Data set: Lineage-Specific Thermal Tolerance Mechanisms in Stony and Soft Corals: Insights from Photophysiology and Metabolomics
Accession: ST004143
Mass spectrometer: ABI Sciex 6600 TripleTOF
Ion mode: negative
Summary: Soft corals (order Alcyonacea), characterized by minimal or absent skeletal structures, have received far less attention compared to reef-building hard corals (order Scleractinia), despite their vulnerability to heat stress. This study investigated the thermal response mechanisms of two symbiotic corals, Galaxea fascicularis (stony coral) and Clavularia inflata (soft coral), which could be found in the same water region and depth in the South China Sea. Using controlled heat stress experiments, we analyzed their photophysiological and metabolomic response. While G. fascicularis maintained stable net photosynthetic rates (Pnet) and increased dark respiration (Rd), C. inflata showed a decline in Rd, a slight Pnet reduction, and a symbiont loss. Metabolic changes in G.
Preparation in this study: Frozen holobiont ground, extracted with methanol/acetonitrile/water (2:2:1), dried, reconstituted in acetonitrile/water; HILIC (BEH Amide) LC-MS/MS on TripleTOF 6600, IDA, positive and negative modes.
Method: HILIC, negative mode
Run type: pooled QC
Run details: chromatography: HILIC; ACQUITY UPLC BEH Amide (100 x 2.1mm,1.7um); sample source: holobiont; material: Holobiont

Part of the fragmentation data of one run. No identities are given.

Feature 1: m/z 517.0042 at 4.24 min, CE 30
217.002 (1.00)
374.992 (0.56)
472.927 (0.22)

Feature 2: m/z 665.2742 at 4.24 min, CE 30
171.074 (0.36)
249.048 (0.35)
249.062 (0.17)
665.265 (1.00)

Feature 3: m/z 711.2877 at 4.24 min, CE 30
152.992 (0.11)
171.005 (0.20)
483.220 (0.17)
711.291 (1.00)

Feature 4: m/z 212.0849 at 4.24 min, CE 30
130.087 (1.00)

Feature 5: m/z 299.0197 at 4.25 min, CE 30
59.016 (0.77)
65.999 (0.06)
156.978 (0.66)
173.013 (1.00)
173.029 (0.23)
217.000 (0.29)
217.018 (0.10)
223.028 (0.21)

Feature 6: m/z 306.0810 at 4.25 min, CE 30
61.987 (0.37)
72.009 (0.26)
147.042 (0.19)
153.991 (0.39)
164.069 (1.00)
164.076 (0.60)

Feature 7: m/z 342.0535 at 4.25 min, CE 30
59.013 (0.11)
211.041 (1.00)
264.028 (0.90)

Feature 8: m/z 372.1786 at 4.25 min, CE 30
97.045 (0.15)
139.087 (0.44)
143.084 (0.22)
166.088 (0.29)
187.068 (0.30)
187.076 (0.10)
212.074 (0.49)
372.175 (1.00)

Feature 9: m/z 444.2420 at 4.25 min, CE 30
414.226 (0.29)
414.243 (1.00)

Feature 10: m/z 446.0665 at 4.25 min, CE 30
217.006 (0.35)
288.086 (1.00)

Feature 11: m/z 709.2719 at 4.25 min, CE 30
152.986 (1.00)

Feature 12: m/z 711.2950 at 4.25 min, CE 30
61.990 (0.04)
171.008 (0.04)
483.252 (0.20)
711.294 (1.00)
